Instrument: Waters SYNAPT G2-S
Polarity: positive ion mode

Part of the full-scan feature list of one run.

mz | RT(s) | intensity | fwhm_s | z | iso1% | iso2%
721.2429 | 575 | 1.1e4 | 44 | - | - | -
727.9514 | 575 | 1.0e4 | 57 | - | - | -
829.5067 | 575 | 1.0e4 | 91 | - | - | -
736.4780 | 575 | 9.5e3 | 90 | - | - | -
709.6373 | 575 | 9.1e3 | 39 | - | - | -
786.5952 | 575 | 9.0e3 | 65 | - | - | -
759.9771 | 575 | 8.8e3 | 65 | 2 | 143 | -
823.0132 | 575 | 8.7e3 | 25 | - | - | -
737.8667 | 575 | 8.6e3 | 42 | - | - | -
749.9661 | 575 | 8.6e3 | 51 | - | - | -
798.5130 | 575 | 8.5e3 | 106 | - | - | -
796.0041 | 575 | 8.1e3 | 53 | - | - | -
729.9635 | 575 | 8.1e3 | 73 | - | - | -
719.9351 | 575 | 8.0e3 | 21 | - | - | -
847.0395 | 575 | 7.7e3 | 25 | - | - | -
785.9868 | 575 | 7.3e3 | 46 | - | - | -
724.4469 | 580 | 2.9e4 | 26 | - | - | -
753.4665 | 580 | 2.7e4 | 51 | - | - | -
695.4268 | 580 | 2.6e4 | 47 | - | - | -
712.4428 | 580 | 2.5e4 | 69 | - | - | -
756.4706 | 580 | 2.4e4 | 48 | 2 | 47 | -
790.4920 | 580 | 2.3e4 | 48 | 1 | 79 | 77
825.5198 | 580 | 2.2e4 | 30 | - | - | -
698.4323 | 580 | 2.2e4 | 35 | - | - | -
741.4576 | 580 | 2.2e4 | 39 | 2 | 64 | -
740.4644 | 580 | 2.2e4 | 34 | - | - | -
799.5096 | 580 | 2.2e4 | 26 | - | - | -
762.4709 | 580 | 2.2e4 | 55 | - | - | -
733.4560 | 580 | 2.1e4 | 34 | - | - | -
758.4731 | 580 | 2.1e4 | 35 | - | - | -
811.5051 | 580 | 2.1e4 | 60 | - | - | -
766.4881 | 580 | 2.1e4 | 55 | 2 | 69 | -
787.4936 | 580 | 2.0e4 | 39 | - | - | -
837.5222 | 580 | 2.0e4 | 48 | - | - | -
757.4733 | 580 | 2.0e4 | 21 | - | - | -
685.4261 | 580 | 2.0e4 | 48 | - | - | -
717.4437 | 580 | 1.9e4 | 52 | - | - | -
817.5112 | 580 | 1.9e4 | 35 | 1 | 70 | -
688.4248 | 580 | 1.8e4 | 34 | - | - | -
788.5060 | 580 | 1.8e4 | 18 | - | - | -
686.4220 | 580 | 1.8e4 | 30 | - | - | -
773.4769 | 580 | 1.7e4 | 39 | - | - | -
806.5080 | 580 | 1.7e4 | 48 | 1 | 68 | 83
830.5157 | 580 | 1.7e4 | 34 | 1 | 76 | 73
692.4256 | 580 | 1.7e4 | 55 | - | - | -
800.4957 | 580 | 1.7e4 | 60 | - | - | -
663.4097 | 580 | 1.7e4 | 43 | - | - | -
730.9554 | 580 | 1.6e4 | 21 | 2 | 115 | -
733.2513 | 580 | 1.5e4 | 26 | - | - | -
750.6603 | 580 | 1.5e4 | 47 | - | - | -
770.4788 | 580 | 1.4e4 | 102 | - | - | -
645.4005 | 580 | 1.4e4 | 25 | - | - | -
836.5235 | 580 | 1.4e4 | 74 | - | - | -
821.5058 | 580 | 1.4e4 | 22 | - | - | -
691.4333 | 580 | 1.4e4 | 60 | 2 | 69 | -
677.4178 | 580 | 1.3e4 | 60 | - | - | -
779.8811 | 580 | 1.2e4 | 39 | - | - | -
782.9818 | 580 | 1.2e4 | 35 | - | - | -
653.4011 | 580 | 1.2e4 | 60 | - | - | -
766.2915 | 580 | 1.2e4 | 21 | - | - | -
723.9515 | 580 | 1.2e4 | 60 | - | - | -
742.0553 | 580 | 1.2e4 | 46 | - | - | -
805.4936 | 580 | 1.2e4 | 69 | - | - | -
849.5248 | 580 | 1.1e4 | 34 | - | - | -
738.9541 | 580 | 1.1e4 | 35 | - | - | -
751.4554 | 580 | 1.1e4 | 30 | - | - | -
738.1277 | 580 | 1.1e4 | 48 | - | - | -
737.9647 | 580 | 1.1e4 | 51 | - | - | -
751.9790 | 580 | 1.1e4 | 69 | - | - | -
750.8635 | 580 | 1.1e4 | 30 | - | - | -
732.8567 | 580 | 1.1e4 | 30 | - | - | -
672.9167 | 580 | 1.0e4 | 35 | 2 | 117 | -
791.8881 | 580 | 1.0e4 | 21 | - | - | -
796.9973 | 580 | 1.0e4 | 39 | - | - | -
838.5141 | 580 | 1.0e4 | 42 | - | - | -
734.9586 | 580 | 1.0e4 | 55 | - | - | -
684.7596 | 580 | 9.7e3 | 34 | - | - | -
764.2801 | 580 | 9.6e3 | 30 | - | - | -
762.8091 | 580 | 9.6e3 | 47 | - | - | -
678.4131 | 580 | 9.4e3 | 47 | - | - | -
826.0168 | 580 | 9.4e3 | 21 | - | - | -
707.9480 | 580 | 9.2e3 | 39 | - | - | -
848.0307 | 580 | 9.1e3 | 39 | - | - | -
814.5235 | 580 | 9.0e3 | 48 | - | - | -
719.7743 | 580 | 9.0e3 | 35 | - | - | -
834.0192 | 580 | 8.8e3 | 39 | - | - | -
773.9917 | 580 | 8.8e3 | 43 | - | - | -
806.0061 | 580 | 8.7e3 | 47 | - | - | -
709.1118 | 580 | 8.5e3 | 25 | - | - | -
707.0341 | 580 | 7.9e3 | 25 | - | - | -
779.4873 | 584 | 2.5e4 | 26 | 1 | 56 | 52
749.4705 | 584 | 2.2e4 | 46 | - | - | -
711.4457 | 584 | 2.2e4 | 53 | - | - | -
750.4662 | 584 | 2.1e4 | 51 | - | - | -
826.5167 | 584 | 2.1e4 | 65 | 1 | 73 | 82
841.5202 | 584 | 2.1e4 | 39 | - | - | -
765.4739 | 584 | 2.0e4 | 30 | - | - | -
778.4902 | 584 | 2.0e4 | 51 | 2 | 55 | -
702.4352 | 584 | 1.8e4 | 30 | - | - | -
705.4386 | 584 | 1.8e4 | 26 | - | - | -
